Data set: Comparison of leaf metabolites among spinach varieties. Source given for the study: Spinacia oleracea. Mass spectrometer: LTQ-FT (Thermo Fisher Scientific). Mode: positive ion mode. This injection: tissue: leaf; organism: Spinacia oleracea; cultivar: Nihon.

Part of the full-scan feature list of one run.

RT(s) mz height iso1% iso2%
3043 1106.671 2.1e4 - -
3043 541.281 1.7e4 - -
3043 1126.687 1.7e4 - -
3043 667.607 1.6e4 - -
3043 727.363 1.2e4 - -
3043 1133.742 9.6e3 - -
3043 526.431 7.4e3 - -
3043 765.520 5.8e3 - -
3043 377.037 5.2e3 - -
3045 1124.718 8.6e3 - -
3045 377.033 6.3e3 - -
3047 1495.678 1.4e4 - -
3049 402.810 1.0e4 - -
3051 601.425 3.5e4 56 -
3051 599.410 1.5e4 - -
3051 635.430 1.2e4 - -
3051 249.206 6.5e3 - -
3051 666.616 4.8e3 - -
3053 619.447 8.1e3 - -
3057 540.600 5.8e3 - -
3059 1139.653 3.8e4 - -
3059 1133.742 7.2e3 - -
3062 379.038 4.8e4 - -
3062 968.594 1.5e4 - -
3062 570.325 1.1e4 - -
3062 610.267 9.2e3 - -
3062 1200.764 8.9e3 94 -
3064 611.287 3.2e4 - -
3064 683.575 1.8e4 - -
3064 117.590 5.7e3 - -
3066 304.637 7.7e3 - -
3068 1114.726 9.3e3 - -
3068 189.018 8.5e3 - -
3068 606.251 7.6e3 - -
3073 619.436 5.1e4 53 -
3073 617.420 4.0e4 26 -
3073 601.425 3.9e4 41 -
3073 618.429 3.6e4 - -
3074 336.326 1.7e4 - -
3076 810.434 7.8e3 - -
